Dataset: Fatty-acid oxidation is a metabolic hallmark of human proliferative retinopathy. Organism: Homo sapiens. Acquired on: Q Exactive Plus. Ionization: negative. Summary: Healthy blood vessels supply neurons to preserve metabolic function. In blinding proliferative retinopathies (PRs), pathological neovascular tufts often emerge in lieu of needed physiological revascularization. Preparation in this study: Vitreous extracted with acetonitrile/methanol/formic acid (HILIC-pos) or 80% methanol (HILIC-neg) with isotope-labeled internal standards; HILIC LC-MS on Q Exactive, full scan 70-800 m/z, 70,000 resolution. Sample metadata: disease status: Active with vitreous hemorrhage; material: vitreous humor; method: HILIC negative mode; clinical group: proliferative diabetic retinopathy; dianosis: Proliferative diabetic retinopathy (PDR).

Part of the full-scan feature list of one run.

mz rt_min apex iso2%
146.966 0.35 5.2e6 -
94.981 0.35 2.7e6 -
212.075 0.36 1.2e8 -
90.986 0.37 1.9e6 -
108.996 0.38 9.2e6 3
94.981 0.38 3.4e6 -
123.012 0.38 2.5e6 -
76.970 0.39 2.6e6 -
90.986 0.39 2.1e6 -
214.071 0.41 5.1e6 -
76.970 0.42 2.5e6 -
94.981 0.45 3.2e6 -
123.012 0.48 2.0e6 -
141.017 0.51 1.1e7 -
94.981 0.51 3.3e6 -
90.986 0.51 1.9e6 -
200.989 0.52 3.4e6 -
90.986 0.54 1.8e6 -
168.963 0.57 2.2e6 -
76.970 0.62 2.5e6 -
90.986 0.66 2.0e6 -
90.986 0.68 1.8e6 -
76.970 0.72 2.5e6 -
94.981 0.73 3.4e6 -
285.047 0.73 1.7e6 -
90.986 0.73 1.8e6 -
90.986 0.77 1.9e6 -
186.974 0.77 1.2e7 -
172.958 0.77 9.4e6 -
154.947 0.77 3.6e6 -
90.986 0.81 1.9e6 -
90.986 0.84 1.9e6 -
90.986 0.86 1.9e6 -
90.986 0.87 1.8e6 -
94.981 0.88 3.4e6 -
76.970 0.88 2.5e6 -
90.986 0.92 1.9e6 -
90.986 0.95 2.0e6 -
94.981 0.98 3.3e6 -
207.070 1.01 1.5e7 1
176.047 1.03 2.9e6 -
141.017 1.05 1.4e7 1
176.043 1.05 2.1e6 -
175.043 1.06 4.2e7 -
193.054 1.06 5.6e6 -
451.329 1.06 3.6e6 -
226.164 1.06 3.0e6 -
510.312 1.06 2.9e6 -
225.161 1.08 2.5e7 -
285.182 1.08 6.9e6 -
129.019 1.13 2.3e6 -
129.061 1.14 2.8e6 -
89.024 1.15 2.0e6 -
108.996 1.17 7.9e6 -
145.014 1.17 3.1e6 -
94.981 1.17 3.3e6 -
89.024 1.17 2.0e6 -
89.024 1.20 2.3e6 -
151.051 1.22 3.8e6 -
108.996 1.23 1.0e7 -
89.024 1.24 2.9e6 -
90.986 1.24 2.2e6 -
111.009 1.24 2.0e6 -
101.024 1.24 2.0e6 -
145.014 1.26 4.3e6 1
90.986 1.26 2.4e6 -
112.052 1.27 2.3e7 -
111.009 1.27 2.0e6 -
99.009 1.28 2.9e6 -
129.061 1.29 1.2e7 -
129.019 1.29 1.0e7 -
205.035 1.29 7.7e6 2
90.986 1.30 2.4e6 -
108.996 1.31 1.3e7 4
89.024 1.31 3.0e6 -
111.009 1.31 2.1e6 -
90.986 1.32 2.6e6 -
101.024 1.33 3.1e6 -
108.996 1.34 1.4e7 -
94.981 1.34 5.0e6 -
89.024 1.34 3.2e6 -
75.009 1.34 1.7e6 -
165.077 1.34 4.7e6 -
90.986 1.35 2.7e6 -
76.970 1.37 3.9e6 -
123.012 1.37 2.5e6 -
121.051 1.37 2.3e6 -
112.052 1.38 3.9e7 -
147.030 1.38 1.8e6 -
151.061 1.39 1.9e6 -
245.078 1.40 4.0e6 -
165.077 1.42 6.3e6 -
94.981 1.42 3.2e6 -
121.051 1.43 2.7e6 -
129.019 1.43 2.6e6 -
94.981 1.44 2.6e6 -
101.024 1.46 2.3e6 -
251.083 1.46 8.4e6 -
223.082 1.49 8.8e6 -
223.028 1.49 3.6e6 -
327.130 1.49 2.1e6 4
101.024 1.49 2.3e6 -
89.024 1.50 3.1e6 -
163.061 1.52 2.0e7 -
147.030 1.52 3.9e6 -
101.024 1.53 2.6e6 -
89.024 1.56 4.8e6 -
89.024 1.60 6.5e6 -
101.024 1.62 2.8e6 -
151.061 1.63 1.2e7 -
113.024 1.63 3.9e6 -
89.024 1.63 7.6e6 -
71.014 1.63 3.0e6 -
113.024 1.64 4.5e6 -
71.014 1.67 4.0e6 -
243.062 1.67 5.5e6 -
111.020 1.67 2.4e6 -
111.020 1.69 2.2e6 -
89.024 1.70 1.1e7 -
71.014 1.71 5.5e6 -
89.024 1.71 1.4e7 -
85.029 1.71 1.8e6 -
101.024 1.72 5.6e6 -
113.024 1.73 9.5e6 -
131.035 1.73 2.2e6 -
71.014 1.74 7.4e6 -
108.996 1.74 2.4e6 -
85.029 1.74 2.1e6 -
71.014 1.77 9.0e6 -
85.029 1.77 2.9e6 -
89.024 1.77 2.7e7 -
71.014 1.79 1.1e7 -
131.035 1.79 4.2e6 -
85.029 1.79 3.4e6 -
95.014 1.82 2.4e6 -
71.014 1.83 1.5e7 -
181.072 1.83 1.4e7 -
85.029 1.83 4.9e6 -
141.017 1.84 1.2e7 -
108.996 1.84 1.8e6 -
71.014 1.84 1.7e7 -
87.009 1.84 3.7e6 -
71.014 1.86 2.0e7 -
119.035 1.86 3.1e7 -
114.028 1.87 2.3e6 -
85.029 1.88 7.3e6 -
125.024 1.88 2.2e6 -
89.024 1.88 7.6e7 -
101.024 1.88 3.2e7 -
125.024 1.89 2.6e6 -
141.017 1.90 1.1e7 -
85.029 1.90 8.6e6 -
87.009 1.91 6.1e6 -
144.038 1.91 2.1e6 -
125.024 1.92 3.2e6 -
71.014 1.93 3.4e7 -
383.065 1.94 1.1e7 -
217.030 1.94 5.7e6 -
114.028 1.94 3.5e6 -
89.024 1.94 1.2e8 -
101.024 1.95 4.9e7 -
85.029 1.95 1.1e7 -
95.014 1.97 6.3e6 -
83.014 1.98 2.5e6 -
402.079 1.99 2.2e6 -
141.017 1.99 1.0e7 -
90.028 1.99 4.0e6 -
102.028 1.99 2.5e6 -
161.046 2.00 5.7e7 -
143.035 2.00 3.8e7 -
359.120 2.00 1.7e7 -
131.035 2.00 1.7e7 -
401.076 2.00 1.4e7 -
239.077 2.00 1.3e7 -
149.046 2.00 1.1e7 -
125.024 2.00 4.0e6 -
179.056 2.01 2.4e8 1
89.024 2.01 1.3e8 -
113.024 2.01 7.3e7 1
119.035 2.01 6.3e7 -
101.024 2.01 5.6e7 -
71.014 2.01 4.2e7 -
85.029 2.01 1.4e7 -
83.014 2.01 2.6e6 -
107.035 2.02 3.8e6 -
125.024 2.03 4.2e6 -
162.049 2.03 3.8e6 -
83.014 2.03 2.6e6 -
72.017 2.03 1.8e6 -
89.024 2.04 1.3e8 -
101.024 2.04 5.5e7 -
87.009 2.04 9.1e6 -
107.035 2.04 4.1e6 -
120.038 2.04 3.0e6 -
141.017 2.04 1.1e7 -
107.035 2.05 3.9e6 -
285.088 2.05 2.4e6 -
89.024 2.06 1.2e8 -
71.014 2.06 3.6e7 -
87.009 2.06 8.4e6 -
